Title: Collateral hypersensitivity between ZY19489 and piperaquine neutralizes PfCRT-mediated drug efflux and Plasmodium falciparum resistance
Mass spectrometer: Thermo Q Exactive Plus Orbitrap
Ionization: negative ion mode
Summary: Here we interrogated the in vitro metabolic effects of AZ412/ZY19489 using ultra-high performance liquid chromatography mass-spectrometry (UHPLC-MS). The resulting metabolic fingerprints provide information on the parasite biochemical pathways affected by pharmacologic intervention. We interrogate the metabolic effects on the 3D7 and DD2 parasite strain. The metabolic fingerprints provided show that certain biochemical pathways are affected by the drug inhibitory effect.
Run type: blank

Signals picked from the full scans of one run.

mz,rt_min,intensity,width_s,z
306.193,16.68,5.7e4,12,1
282.149,16.70,2.6e5,9,1
292.178,16.71,7.9e4,10,1
272.168,16.71,7.4e4,10,-
268.229,16.72,1.9e5,9,1
264.245,16.74,5.8e4,12,1
263.154,16.75,6.9e4,11,-
393.291,16.77,7.3e4,22,1
287.199,16.79,3.7e5,11,1
273.183,16.79,7.4e4,13,1
259.167,16.81,2.6e5,12,1
258.172,16.81,8.7e4,14,1
279.107,16.82,9.0e4,7,1
264.161,16.84,4.8e4,9,1
306.155,16.87,6.1e4,9,1
317.159,16.91,4.3e5,9,1
294.133,16.91,1.5e5,9,1
459.310,16.91,6.6e4,7,1
425.268,16.92,6.2e4,6,1
316.162,16.92,5.2e4,9,-
308.118,16.92,4.8e4,9,1
326.199,16.99,1.6e5,10,1
302.198,17.03,1.4e5,23,-
413.340,17.03,7.1e4,14,1
254.141,17.06,1.7e5,8,1
345.277,17.06,1.0e5,15,1
258.136,17.07,8.5e4,10,1
285.256,17.07,8.0e4,14,-
268.120,17.07,7.6e4,8,1
304.053,17.07,4.9e4,73,-
355.141,17.10,2.1e5,9,1
355.262,17.12,1.9e5,10,1
401.340,17.13,7.7e4,15,1
392.265,17.16,1.8e5,7,1
391.269,17.17,8.5e4,7,1
314.235,17.19,4.9e4,10,1
404.288,17.20,8.6e4,8,-
382.259,17.22,6.1e4,9,1
314.271,17.22,4.8e4,9,1
459.382,17.23,4.9e4,7,1
303.193,17.24,1.0e5,13,1
250.182,17.24,6.2e4,8,1
317.245,17.28,3.1e5,7,1
334.148,17.28,9.4e4,11,1
333.151,17.28,9.3e4,10,1
529.424,17.28,8.3e4,7,1
290.140,17.28,7.6e4,13,1
289.144,17.28,5.4e4,12,-
310.240,17.30,1.8e5,8,1
388.272,17.30,5.6e4,10,1
252.198,17.30,5.4e4,9,1
264.138,17.31,2.3e5,9,1
426.108,17.31,5.1e4,8,1
429.371,17.33,1.1e5,15,1
261.135,17.34,9.5e4,9,1
499.413,17.34,9.2e4,9,1
324.255,17.34,8.1e4,8,1
331.266,17.36,6.3e4,14,-
332.263,17.37,2.8e5,14,1
376.270,17.37,1.9e5,12,1
351.267,17.37,9.7e4,10,1
375.273,17.37,9.5e4,12,1
366.233,17.37,6.3e4,14,1
352.248,17.37,6.1e4,14,1
256.120,17.40,6.6e4,9,1
284.224,17.41,4.8e5,9,1
390.213,17.41,5.1e4,7,1
390.249,17.43,4.8e4,9,1
258.172,17.46,1.9e5,12,1
483.419,17.46,7.0e4,6,1
271.240,17.49,1.0e5,9,-
333.190,17.50,6.2e4,7,-
334.186,17.52,1.2e5,8,1
331.262,17.52,8.0e4,11,-
258.136,17.54,3.1e5,8,1
397.309,17.54,1.7e5,17,1
364.161,17.54,5.9e4,7,-
339.303,17.55,1.4e5,9,1
385.309,17.56,2.3e5,9,1
375.280,17.56,1.8e5,8,1
358.908,17.57,8.2e4,49,-
359.257,17.59,2.5e5,15,1
288.147,17.59,6.7e4,7,1
332.209,17.60,9.2e4,8,1
379.298,17.60,9.1e4,7,1
286.203,17.60,5.3e4,10,1
278.177,17.61,3.4e5,12,1
289.128,17.61,1.2e5,6,-
255.172,17.61,6.7e4,16,1
288.132,17.61,5.8e4,6,-
293.141,17.62,1.1e5,8,1
270.136,17.62,1.0e5,16,1
250.182,17.64,2.8e5,7,1
338.199,17.65,1.8e5,7,1
552.440,17.65,5.5e4,7,1
441.299,17.66,1.3e5,7,1
334.150,17.66,7.5e4,7,-
425.304,17.66,6.8e4,7,1
454.356,17.66,5.0e4,15,1
425.268,17.67,2.7e5,5,1
294.133,17.67,2.0e5,7,1
410.077,17.67,1.2e5,7,1
346.147,17.67,8.1e4,7,-
459.308,17.67,6.8e4,7,1
345.151,17.67,6.1e4,7,-
390.155,17.67,5.9e4,7,-
389.158,17.67,5.5e4,7,-
447.249,17.67,5.5e4,5,1
371.257,17.67,4.9e4,8,1
316.162,17.68,7.9e4,7,-
269.188,17.68,5.2e4,12,-
439.283,17.69,1.8e5,7,1
457.403,17.69,6.3e4,10,1
422.304,17.70,1.4e5,5,1
428.315,17.72,8.4e4,8,1
427.319,17.72,5.8e4,6,1
332.263,17.74,3.9e5,6,1
356.209,17.74,2.4e5,7,1
376.270,17.74,1.2e5,6,-
266.214,17.74,1.1e5,8,1
331.266,17.74,9.5e4,6,1
260.188,17.74,8.3e4,17,1
366.233,17.74,7.4e4,6,-
375.273,17.74,5.6e4,6,-
328.251,17.75,1.6e5,7,1
260.151,17.76,2.8e5,7,1
352.248,17.76,6.3e4,6,1
338.023,17.77,5.2e4,7,-
551.062,17.78,1.1e5,5,1
279.020,17.78,8.5e4,6,-
261.135,17.80,3.5e5,6,1
311.004,17.80,4.8e4,7,-
530.175,17.81,2.2e5,4,1
282.136,17.81,9.6e4,7,-
355.141,17.81,8.5e4,5,-
368.151,17.81,7.7e4,6,-
302.162,17.81,6.3e4,13,-
367.155,17.81,5.8e4,6,-
282.245,17.81,2.0e5,6,1
338.271,17.81,1.5e5,6,1
509.288,17.81,5.4e4,4,-
270.136,17.82,1.3e5,6,1
502.180,17.82,1.1e5,4,1
278.117,17.83,1.9e5,6,1
289.214,17.83,6.5e4,10,-
330.178,17.84,4.6e5,9,-
424.093,17.84,4.5e5,8,1
441.335,17.84,3.9e5,7,1
346.186,17.84,3.1e5,8,1
404.170,17.84,2.7e5,8,1
386.256,17.84,2.0e5,7,1
413.304,17.84,1.7e5,6,-
345.190,17.84,1.4e5,8,-
366.141,17.84,1.3e5,8,-
511.340,17.84,8.3e4,5,1
256.120,17.84,8.1e4,6,-
483.309,17.84,6.8e4,7,-
462.299,17.84,6.2e4,6,-
373.182,17.84,5.7e4,6,-
332.160,17.84,5.7e4,3,-
446.075,17.84,5.6e4,8,-
470.325,17.84,5.6e4,8,-
276.055,17.84,5.5e4,134,-
285.183,17.84,5.4e4,10,-
467.278,17.84,5.0e4,6,-
288.163,17.85,4.8e5,6,-
359.166,17.85,4.3e5,6,1
439.283,17.85,3.6e5,6,1
610.320,17.85,3.0e5,6,-
385.272,17.85,2.9e5,8,1
525.356,17.85,2.1e5,6,1
439.320,17.85,1.9e5,10,1
262.122,17.85,1.6e5,6,1
459.309,17.85,1.5e5,6,1
290.159,17.85,1.2e5,6,-
609.324,17.85,1.2e5,6,-
523.341,17.85,1.2e5,7,1
567.309,17.85,1.2e5,5,1
287.167,17.85,1.1e5,6,-
566.313,17.85,9.4e4,5,-
454.329,17.85,7.8e4,7,1
467.314,17.85,7.7e4,6,1
466.330,17.85,7.7e4,6,1
456.345,17.85,7.0e4,6,1
413.311,17.85,6.7e4,8,-
334.167,17.85,6.2e4,9,-
399.252,17.85,5.6e4,9,-
510.393,17.85,5.5e4,6,-
494.325,17.85,5.5e4,5,1
450.300,17.85,4.9e4,5,-
372.240,17.85,4.8e4,8,-
481.294,17.85,4.8e4,10,-
611.316,17.86,2.9e5,5,1
403.173,17.86,2.5e5,8,1
527.408,17.86,2.1e5,5,1
400.236,17.86,1.4e5,8,1
374.179,17.86,8.3e4,6,-
540.367,17.86,7.1e4,6,-
509.325,17.86,5.7e4,6,-
473.325,17.87,2.1e5,8,1
